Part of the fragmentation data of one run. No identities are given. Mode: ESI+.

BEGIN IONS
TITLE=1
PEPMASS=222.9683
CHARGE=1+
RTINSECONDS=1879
61.078 4
62.992 6
78.983 5
96.882 5
98.984 13
118.040 6
125.000 13
137.936 6
151.924 6
159.005 6
160.976 100
175.851 6
178.989 5
208.896 5
END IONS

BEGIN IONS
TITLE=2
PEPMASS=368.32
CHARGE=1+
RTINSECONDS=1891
99.124 3
102.980 3
114.992 3
122.042 4
156.989 3
204.261 6
247.047 3
247.242 7
252.181 4
264.105 4
273.818 35
284.078 8
301.245 3
308.294 41
312.226 4
324.323 4
329.382 3
336.289 100
END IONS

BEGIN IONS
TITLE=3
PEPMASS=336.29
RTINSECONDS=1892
96.906 4
137.940 4
138.826 4
164.074 3
180.147 4
199.250 7
204.262 5
223.185 3
260.066 4
265.766 5
270.323 4
271.133 4
273.818 39
274.074 4
274.169 3
284.077 9
308.294 100
329.372 7
END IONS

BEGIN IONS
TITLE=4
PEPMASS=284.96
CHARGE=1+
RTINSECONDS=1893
114.054 4
124.999 11
160.976 14
186.992 23
199.250 4
204.262 6
222.968 100
223.971 4
241.008 3
252.177 4
262.328 4
264.103 4
265.852 3
273.818 32
277.878 4
END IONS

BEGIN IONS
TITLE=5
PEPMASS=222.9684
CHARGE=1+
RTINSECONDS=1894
55.950 7
62.079 6
80.007 6
89.927 6
103.973 6
109.928 6
125.000 7
130.067 6
152.169 6
160.976 100
166.064 6
204.263 10
220.001 7
END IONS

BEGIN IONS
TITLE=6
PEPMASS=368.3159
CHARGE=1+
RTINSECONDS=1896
128.988 5
148.981 4
172.943 4
204.259 7
226.046 4
232.061 4
247.242 5
259.846 4
264.106 5
273.818 37
280.723 4
284.078 6
308.294 40
313.833 4
329.383 5
331.809 4
336.289 100
341.290 5
END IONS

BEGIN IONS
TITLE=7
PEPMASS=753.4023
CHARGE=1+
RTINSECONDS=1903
273.818 43
281.099 42
284.080 10
329.378 9
367.135 81
368.139 10
409.255 21
453.172 93
454.176 15
495.292 99
496.295 17
539.208 100
540.211 16
581.328 94
582.332 19
645.584 13
667.365 82
668.369 26
END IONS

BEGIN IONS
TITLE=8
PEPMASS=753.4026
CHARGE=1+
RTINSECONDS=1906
273.818 54
281.099 50
282.103 7
284.078 8
367.135 92
368.138 9
409.255 26
453.172 90
454.175 14
495.292 100
496.294 19
539.208 92
540.211 19
581.328 83
582.332 20
645.575 10
667.364 83
668.369 32
END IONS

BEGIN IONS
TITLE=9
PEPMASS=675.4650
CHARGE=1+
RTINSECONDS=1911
180.906 5
199.241 6
252.164 9
273.818 52
284.078 9
329.358 7
373.182 7
418.381 6
419.224 100
420.228 14
440.314 5
448.292 12
480.083 6
571.373 5
587.410 7
645.541 11
651.898 8
675.463 26
END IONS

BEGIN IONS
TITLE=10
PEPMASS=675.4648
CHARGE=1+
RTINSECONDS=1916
199.251 8
204.262 8
208.931 7
264.105 10
265.875 7
265.948 7
273.818 68
284.077 10
300.031 7
329.350 8
416.110 8
419.224 100
420.228 13
432.053 7
448.300 11
449.307 7
645.545 10
675.462 36
END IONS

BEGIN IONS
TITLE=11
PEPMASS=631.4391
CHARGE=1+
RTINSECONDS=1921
199.242 8
204.261 9
252.168 7
265.886 7
273.818 50
284.079 9
324.080 5
329.364 7
331.172 8
331.395 5
334.338 6
375.198 100
376.203 15
441.284 7
448.298 10
489.581 6
543.381 8
631.438 9
END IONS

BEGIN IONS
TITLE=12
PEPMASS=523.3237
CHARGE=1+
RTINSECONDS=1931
365.265 23
366.269 4
403.280 9
463.302 100
464.305 23
END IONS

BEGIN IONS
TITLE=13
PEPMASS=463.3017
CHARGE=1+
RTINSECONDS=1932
273.818 14
305.244 3
381.299 10
403.281 100
404.284 22
END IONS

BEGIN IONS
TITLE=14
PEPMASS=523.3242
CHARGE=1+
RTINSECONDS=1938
273.818 14
365.265 24
366.268 5
395.239 4
403.280 9
448.293 3
463.301 100
464.305 25
END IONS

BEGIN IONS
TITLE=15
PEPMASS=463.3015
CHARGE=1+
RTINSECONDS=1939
125.016 4
179.861 5
190.239 4
217.057 5
252.167 6
264.103 8
265.894 7
269.795 4
273.818 43
284.079 8
322.925 4
329.362 8
334.916 5
382.304 4
391.931 4
403.281 100
404.284 19
448.301 7
END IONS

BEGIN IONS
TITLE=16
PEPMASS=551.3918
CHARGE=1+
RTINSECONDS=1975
327.140 24
328.144 3
439.265 100
440.269 23
END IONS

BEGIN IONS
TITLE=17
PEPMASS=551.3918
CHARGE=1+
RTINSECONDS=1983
215.016 3
327.141 25
328.144 3
439.265 100
440.269 19
END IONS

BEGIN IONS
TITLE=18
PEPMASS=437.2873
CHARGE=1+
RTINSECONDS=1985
152.923 6
156.195 5
161.845 6
199.228 5
199.239 9
204.261 9
214.216 5
223.094 100
224.097 7
252.162 8
273.818 60
284.078 8
314.348 5
323.219 67
329.355 10
353.005 6
389.309 6
410.230 6
END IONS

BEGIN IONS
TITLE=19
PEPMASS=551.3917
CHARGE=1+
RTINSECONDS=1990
327.140 25
328.144 4
439.265 100
440.269 23
END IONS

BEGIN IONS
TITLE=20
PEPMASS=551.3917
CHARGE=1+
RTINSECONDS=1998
327.141 24
328.144 4
439.265 100
440.269 23
END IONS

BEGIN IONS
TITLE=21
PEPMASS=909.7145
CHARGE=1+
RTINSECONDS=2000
252.148 6
264.104 8
273.818 43
284.078 7
329.339 5
333.203 19
334.207 5
441.068 6
448.264 6
599.497 5
627.458 100
628.462 39
645.504 11
651.935 6
653.473 48
654.479 12
712.145 5
841.820 6
END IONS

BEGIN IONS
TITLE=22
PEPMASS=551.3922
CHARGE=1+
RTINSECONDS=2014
273.817 11
327.140 24
328.143 3
439.265 100
440.268 21
END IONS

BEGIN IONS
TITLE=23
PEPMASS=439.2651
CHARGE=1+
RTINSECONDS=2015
215.016 23
252.142 3
273.818 17
284.076 3
327.140 100
328.144 11
368.168 3
END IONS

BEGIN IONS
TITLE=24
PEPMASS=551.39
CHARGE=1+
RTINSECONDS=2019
215.015 4
273.818 14
327.140 23
328.143 3
439.265 100
440.268 17
END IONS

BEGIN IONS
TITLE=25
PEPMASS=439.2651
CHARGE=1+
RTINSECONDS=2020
215.016 25
273.818 20
284.078 4
327.140 100
328.144 12
329.326 4
END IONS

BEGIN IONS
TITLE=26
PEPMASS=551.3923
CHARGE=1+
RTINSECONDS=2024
273.818 5
327.141 22
439.265 100
440.269 20
END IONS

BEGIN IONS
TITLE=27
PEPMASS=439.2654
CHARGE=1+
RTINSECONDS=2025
215.016 19
252.150 4
264.103 5
273.818 29
284.077 3
327.141 100
328.143 8
329.338 4
418.349 3
END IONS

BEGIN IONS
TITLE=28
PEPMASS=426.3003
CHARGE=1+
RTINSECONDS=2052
184.112 30
199.229 3
212.107 100
213.110 6
273.818 20
284.077 4
END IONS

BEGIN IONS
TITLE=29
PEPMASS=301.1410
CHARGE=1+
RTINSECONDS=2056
77.902 4
88.955 4
91.886 4
154.109 4
171.005 29
185.866 4
189.016 100
199.236 8
204.258 7
210.765 4
245.010 4
252.160 5
264.105 7
271.266 4
273.818 42
284.079 7
291.137 4
294.688 4
END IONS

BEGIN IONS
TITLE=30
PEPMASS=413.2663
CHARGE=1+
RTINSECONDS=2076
108.051 6
204.261 8
252.142 11
257.142 7
262.053 6
272.143 6
272.327 7
272.707 7
273.050 10
273.111 6
273.163 6
273.819 15
284.077 9
301.140 100
302.143 13
302.275 8
329.327 8
334.280 6
END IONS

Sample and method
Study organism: Bacteria
MS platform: LTQ Orbitrap
Study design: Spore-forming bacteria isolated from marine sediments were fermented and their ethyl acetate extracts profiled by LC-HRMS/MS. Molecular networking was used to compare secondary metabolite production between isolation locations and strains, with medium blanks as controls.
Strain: isolate KP130
Material: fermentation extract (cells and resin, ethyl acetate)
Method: LTQ Orbitrap positive mode
Medium: ISP-2 broth with sea salt
Study: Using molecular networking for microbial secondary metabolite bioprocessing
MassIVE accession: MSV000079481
